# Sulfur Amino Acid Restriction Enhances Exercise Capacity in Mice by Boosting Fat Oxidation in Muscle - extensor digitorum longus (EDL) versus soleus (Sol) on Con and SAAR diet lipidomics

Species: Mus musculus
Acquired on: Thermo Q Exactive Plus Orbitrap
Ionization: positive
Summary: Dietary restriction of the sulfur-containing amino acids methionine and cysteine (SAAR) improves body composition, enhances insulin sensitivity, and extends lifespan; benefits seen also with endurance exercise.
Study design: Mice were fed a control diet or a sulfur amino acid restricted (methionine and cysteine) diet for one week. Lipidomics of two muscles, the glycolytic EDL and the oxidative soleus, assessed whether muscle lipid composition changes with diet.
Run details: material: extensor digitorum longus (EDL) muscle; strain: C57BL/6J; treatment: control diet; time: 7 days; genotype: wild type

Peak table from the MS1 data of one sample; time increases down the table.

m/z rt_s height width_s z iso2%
740.405 404 1.4e6 30 - -
321.205 404 1.3e6 25 - -
486.342 404 1.3e6 69 - -
386.289 404 1.3e6 47 - -
662.374 404 1.3e6 40 - -
620.327 404 1.2e6 25 - -
329.174 404 1.2e6 17 - -
400.305 404 1.2e6 43 - -
562.358 404 1.2e6 58 - -
426.284 404 1.1e6 43 - -
470.310 404 1.0e6 33 - -
652.390 404 9.5e5 51 - -
623.346 404 9.4e5 28 - -
572.342 404 8.8e5 22 - -
528.353 404 8.7e5 35 - -
454.315 404 8.4e5 37 - -
319.190 404 8.4e5 29 - -
499.289 404 7.6e5 24 - -
443.319 404 7.1e5 11 - -
465.245 404 6.9e5 7 - -
488.321 406 2.2e6 19 - -
432.295 406 2.1e6 17 - -
645.308 406 2.0e6 22 1 -
307.190 406 2.0e6 22 - -
251.127 406 1.7e6 12 - -
514.337 406 1.7e6 17 - -
530.332 406 1.5e6 44 - -
251.200 406 1.5e6 51 - -
516.353 406 1.4e6 71 - -
460.326 406 1.4e6 55 - -
604.368 406 1.2e6 54 - -
370.258 406 1.1e6 19 - -
544.347 406 9.6e5 26 - -
365.231 406 8.4e5 33 - -
326.196 406 8.1e5 18 - -
512.321 406 7.4e5 18 - -
396.310 406 7.3e5 6 - -
409.258 406 6.9e5 50 - -
325.237 407 2.3e6 10 - -
502.337 407 2.2e6 36 - -
369.226 407 2.1e6 19 - -
416.300 407 2.0e6 25 - -
516.316 407 2.0e6 28 - -
456.295 407 1.6e6 28 - -
694.364 407 1.4e6 36 - -
316.248 407 1.3e6 10 - -
768.400 407 1.3e6 28 - -
498.342 407 1.2e6 32 - -
696.416 407 1.0e6 57 - -
470.347 407 1.0e6 68 - -
724.411 407 1.0e6 36 - -
814.442 407 1.0e6 24 - -
720.416 407 9.9e5 32 - -
842.437 407 9.8e5 25 - -
886.500 407 9.5e5 26 - -
383.242 407 9.4e5 33 - -
391.208 407 8.8e5 14 - -
796.468 407 8.8e5 33 - -
367.247 407 8.5e5 47 - -
646.379 407 8.4e5 47 - -
752.442 407 8.2e5 24 - -
618.384 407 7.8e5 32 - -
630.384 407 7.0e5 24 - -
903.498 407 6.9e5 15 - -
442.316 409 2.8e6 19 - -
472.326 409 1.7e6 40 - -
430.316 409 1.7e6 19 - -
412.341 409 1.5e6 11 - -
456.331 409 1.5e6 28 - -
756.400 409 1.4e6 24 - -
468.331 409 1.4e6 18 - -
398.326 409 1.3e6 11 - -
624.322 409 1.2e6 28 - -
426.321 409 1.2e6 29 - -
736.411 409 1.2e6 44 - -
668.385 409 1.1e6 43 - -
289.292 409 1.1e6 15 - -
331.153 409 8.2e5 7 - -
676.390 409 8.1e5 21 - -
482.347 409 7.7e5 24 - -
459.314 409 7.7e5 18 - -
722.395 409 7.7e5 26 - -
512.358 409 7.4e5 47 - -
794.453 409 7.4e5 40 - -
417.211 409 6.9e5 6 - -
706.400 409 6.8e5 22 - -
796.432 409 6.7e5 42 - -
738.426 410 1.5e6 46 1 -
281.211 410 1.3e6 21 - -
255.122 410 1.1e6 10 - -
542.368 410 9.6e5 32 - -
976.531 410 8.5e5 18 - -
750.426 410 7.0e5 21 - -
724.448 410 6.9e5 17 - -
704.421 410 6.3e5 25 - -
778.458 410 5.9e5 43 - -
958.521 410 5.4e5 24 - -
323.221 411 2.9e6 17 - -
320.206 411 2.3e6 10 - -
722.431 411 1.6e6 29 - -
682.363 411 1.5e6 33 - -
902.495 411 1.5e6 25 - -
812.463 411 1.3e6 37 - -
678.405 411 1.0e6 57 - -
884.484 411 8.6e5 29 - -
410.274 411 8.2e5 8 - -
369.263 411 6.7e5 33 - -
327.008 413 2.4e6 10 - -
329.005 413 2.2e6 10 - -
267.195 413 1.8e6 29 - -
828.458 413 1.7e6 35 1 -
343.295 413 9.8e5 8 - -
649.398 413 7.7e5 17 - -
331.002 413 6.3e5 7 - -
564.374 413 5.0e5 14 - -
782.453 413 4.8e5 24 - -
265.216 414 2.6e6 21 1 -
484.326 414 1.7e6 32 - -
368.279 414 1.5e6 15 - -
546.363 414 9.5e5 62 - -
686.395 414 8.3e5 8 - -
361.200 414 7.9e5 7 - -
674.504 414 6.7e5 8 - -
381.263 414 6.6e5 31 - -
620.400 414 6.2e5 39 - -
634.416 414 6.0e5 18 - -
405.268 414 5.9e5 14 - -
532.347 416 2.2e6 53 1 -
272.128 416 1.8e6 7 - -
311.200 416 1.4e6 10 - -
444.331 416 1.1e6 61 - -
764.442 416 6.3e5 25 - -
690.442 416 5.7e5 32 - -
623.383 416 4.9e5 11 - -
602.389 416 4.8e5 38 - -
667.373 416 4.2e5 8 - -
648.395 417 2.3e6 31 - -
335.221 417 2.1e6 72 - -
558.363 417 1.3e6 39 - -
632.400 417 1.3e6 37 - -
706.437 417 9.9e5 24 - -
514.374 417 7.8e5 60 - -
351.252 417 7.3e5 56 - -
526.374 417 6.1e5 54 - -
736.447 417 5.2e5 29 - -
688.426 417 4.9e5 47 - -
480.316 417 4.0e5 29 - -
283.226 418 1.0e6 19 - -
269.174 418 9.0e5 13 - -
550.286 418 7.3e5 17 - -
544.384 418 6.2e5 57 - -
868.490 418 5.8e5 31 - -
255.159 418 5.6e5 13 - -
808.432 418 4.3e5 22 - -
478.280 418 4.1e5 7 - -
766.458 418 4.0e5 13 - -
612.359 420 9.2e5 15 - -
279.159 420 4.8e5 11 - -
578.390 420 4.5e5 31 - -
484.269 421 2.9e6 18 1 -
474.342 421 9.6e5 40 - -
368.315 421 7.2e5 12 - -
482.384 421 6.4e5 11 - -
355.247 421 5.9e5 15 - -
540.389 421 5.2e5 60 - -
347.185 421 5.0e5 14 - -
382.331 421 4.5e5 8 - -
570.400 421 4.1e5 46 - -
720.453 421 4.1e5 8 - -
423.273 421 3.8e5 15 - -
554.368 421 3.7e5 18 - -
337.104 423 2.7e6 8 - -
383.279 423 1.3e6 11 - -
456.368 423 1.2e6 14 - -
590.390 423 8.3e5 43 - -
574.395 423 6.8e5 49 - -
762.463 423 4.8e5 32 - -
614.389 423 4.6e5 46 - -
630.421 423 4.6e5 49 - -
496.363 423 4.2e5 57 - -
836.500 423 4.1e5 29 - -
554.353 423 3.9e5 14 - -
718.437 423 3.8e5 11 - -
588.410 423 3.4e5 6 - -
500.358 424 1.2e6 64 - -
394.295 424 8.6e5 18 - -
870.469 424 7.8e5 29 - -
488.358 424 7.5e5 64 - -
454.352 424 7.1e5 64 - -
732.546 424 7.1e5 10 - -
556.384 424 6.8e5 49 - -
388.305 424 6.0e5 25 - -
558.400 424 5.5e5 65 - -
430.258 424 5.0e5 7 - -
458.180 425 8.6e5 17 - -
259.133 425 6.3e5 7 - -
496.311 425 5.9e5 24 - -
609.331 425 4.0e5 11 - -
792.437 425 3.9e5 15 - -
414.321 427 2.3e6 24 1 -
271.205 427 2.3e6 81 - -
375.206 427 2.1e6 8 - -
271.169 427 1.7e6 12 - -
389.185 427 1.6e6 8 1 -
477.335 427 1.1e6 26 1 -
497.235 428 5.2e5 14 - -
322.237 429 2.3e6 11 1 -
370.331 429 1.8e6 12 - -
315.135 429 1.7e6 8 - -
281.174 429 1.6e6 15 - -
261.221 429 1.2e6 18 - -
303.195 429 1.2e6 75 - -
309.148 429 5.5e5 7 - -
465.245 429 5.3e5 8 - -
267.122 429 5.3e5 6 - -
449.250 429 4.7e5 6 - -
419.247 429 4.7e5 7 - -
451.273 429 4.6e5 7 - -
960.501 429 4.4e5 8 - -
743.382 429 3.6e5 10 - -
611.303 429 3.1e5 6 - -
396.346 431 1.7e6 10 - -
342.300 431 1.2e6 8 - -
259.169 431 1.2e6 22 - -
298.346 431 9.4e5 11 - -
570.378 431 9.1e5 8 - -
790.588 431 8.6e5 11 1 -
384.346 431 6.7e5 14 - -
685.340 431 4.4e5 14 - -
267.174 432 2.4e6 11 1 -
343.190 432 1.8e6 10 1 -
437.373 432 3.9e5 6 - -
285.184 434 2.4e6 35 - -
401.216 434 4.2e5 12 - -
866.585 434 3.9e5 7 - -
425.289 434 3.7e5 38 - -
493.283 435 2.6e6 19 1 -
283.168 435 2.1e6 12 - -
305.211 435 1.5e6 79 - -
363.206 435 1.2e6 8 - -
365.268 435 1.0e6 17 - -
259.205 435 6.7e5 89 - -
341.268 435 6.7e5 33 - -
411.273 435 6.3e5 35 - -
886.464 435 5.9e5 15 - -
361.191 435 4.8e5 6 - -
265.158 435 4.1e5 7 - -
822.559 435 3.9e5 8 - -
588.410 435 3.5e5 39 - -
408.310 435 3.5e5 29 - -
434.326 435 3.3e5 33 - -
307.226 436 2.1e6 22 - -
484.254 436 1.9e6 10 - -
458.347 436 8.2e5 68 - -
384.253 436 6.5e5 6 - -
410.268 436 5.2e5 6 - -
420.310 436 4.6e5 10 - -
357.203 436 4.1e5 43 - -
610.379 436 3.6e5 18 - -
313.216 438 2.2e6 13 1 -
253.179 438 1.9e6 13 - -
269.165 438 1.2e6 8 - -
848.630 438 7.3e5 11 - -
724.450 438 7.0e5 13 - -
411.310 438 4.8e5 39 - -
510.379 438 4.5e5 46 - -
395.279 438 3.9e5 56 - -
516.389 438 3.7e5 39 - -
281.189 439 9.7e5 13 - -
680.423 439 9.0e5 13 - -
600.468 439 6.8e5 10 - -
498.379 439 6.5e5 58 - -
423.214 439 6.0e5 13 - -
406.279 439 5.4e5 25 - -
344.279 439 4.1e5 10 - -
462.342 439 3.6e5 15 - -
618.421 439 3.6e5 38 - -
267.159 439 3.2e5 11 - -
363.170 441 1.5e6 8 - -
512.415 441 1.5e6 10 - -
353.268 441 1.4e6 32 - -
556.442 441 1.1e6 10 - -
636.397 441 1.0e6 13 - -
384.310 441 9.4e5 19 - -
332.243 441 6.9e5 28 - -
325.179 441 6.3e5 8 - -
393.299 441 5.3e5 58 - -
466.389 441 5.2e5 19 - -
308.230 441 5.0e5 19 - -
327.252 441 4.8e5 29 - -
452.337 441 4.5e5 29 - -
517.320 441 4.0e5 17 - -
674.447 441 3.6e5 14 - -
367.284 442 2.1e6 13 1 -
381.299 442 1.5e6 11 - -
379.284 442 8.7e5 28 - -
422.274 442 8.6e5 15 - -
279.195 442 6.9e5 32 - -
349.273 442 6.0e5 60 - -
480.404 442 3.6e5 11 - -
382.294 443 2.7e6 13 1 -
394.331 443 2.2e6 10 - -
695.449 443 1.6e6 10 1 -
468.389 443 1.6e6 11 - -
438.357 443 1.6e6 17 1 -
361.234 443 1.5e6 15 - -
261.148 443 1.3e6 8 - -
440.373 443 1.2e6 47 - -
426.357 443 1.1e6 17 - -
424.342 443 1.1e6 14 - -
424.363 443 1.1e6 10 - -
484.363 443 1.0e6 60 - -
420.347 443 1.0e6 21 - -
472.363 443 7.9e5 65 - -
486.379 443 7.4e5 57 - -
316.198 443 7.3e5 21 - -
369.299 443 7.2e5 11 - -
448.269 443 7.1e5 13 - -
363.310 443 6.5e5 8 - -
380.336 443 6.1e5 13 - -
812.427 443 5.8e5 13 - -
431.242 443 5.8e5 14 - -
462.269 443 5.7e5 18 - -
380.315 443 5.4e5 14 - -
336.310 443 4.7e5 8 - -
634.416 443 4.3e5 26 - -
556.420 443 4.3e5 46 - -
383.279 443 4.1e5 22 - -
602.426 443 3.8e5 40 - -
598.395 443 3.8e5 19 - -
413.345 443 3.6e5 7 - -
572.416 443 3.6e5 49 - -
584.415 443 3.5e5 40 - -
562.394 443 3.4e5 26 - -
375.193 443 3.4e5 10 - -
435.279 443 3.4e5 10 - -
398.290 443 3.3e5 17 - -
454.389 445 2.1e6 11 1 -
333.206 445 1.8e6 60 1 -
356.279 445 1.3e6 11 - -
408.347 445 1.3e6 11 - -
311.258 445 1.2e6 18 - -
400.342 445 8.6e5 10 - -
377.266 445 7.9e5 10 - -
906.672 445 5.9e5 10 - -
374.317 445 5.9e5 11 - -
253.143 445 4.8e5 18 - -
409.294 445 4.8e5 57 - -
385.237 445 4.5e5 8 - -
366.300 445 4.4e5 21 - -
422.362 445 4.3e5 28 - -
524.394 445 3.8e5 47 - -
441.248 445 3.4e5 17 - -
440.267 446 2.2e6 14 1 -
255.231 446 1.1e6 13 - -
309.278 446 1.1e6 10 - -
291.268 446 1.1e6 11 - -
275.237 446 1.0e6 13 - -
428.373 446 9.2e5 11 - -
660.489 446 4.1e5 7 - -
426.342 446 4.0e5 7 - -
540.353 446 3.7e5 31 - -
568.420 446 3.3e5 36 - -
287.200 448 2.7e6 54 1 -
329.174 448 1.4e6 13 - -
528.389 448 6.1e5 65 - -
616.462 448 5.7e5 11 - -
423.310 448 4.3e5 29 - -
382.316 448 4.1e5 15 - -
446.347 448 3.6e5 28 - -
445.223 448 3.4e5 6 - -
307.263 449 2.2e6 17 1 -
376.284 449 1.3e6 11 - -
392.315 449 1.1e6 11 - -
406.331 449 8.9e5 31 1 -
350.269 449 8.6e5 8 - -
335.258 449 7.7e5 54 - -
414.357 449 7.5e5 21 - -
364.284 449 6.5e5 8 - -
468.368 449 6.5e5 76 - -
542.405 449 5.5e5 67 - -
257.153 449 5.2e5 32 - -
322.237 449 5.1e5 10 - -
614.426 449 3.8e5 42 - -
534.239 449 3.4e5 6 - -
358.295 450 2.3e6 11 1 -
376.232 450 2.1e6 14 1 -
269.190 450 1.9e6 17 1 -
323.257 450 1.6e6 36 1 -
284.177 450 1.0e6 10 - -
403.201 450 7.8e5 8 - -
512.394 450 5.5e5 75 - -
286.188 450 5.4e5 33 - -
708.489 450 4.4e5 8 - -
964.714 450 4.0e5 8 - -
331.226 450 3.9e5 58 - -
544.421 450 3.5e5 79 - -
451.341 450 3.3e5 29 - -
275.164 452 2.9e6 10 1 -
267.174 452 1.9e6 10 1 -
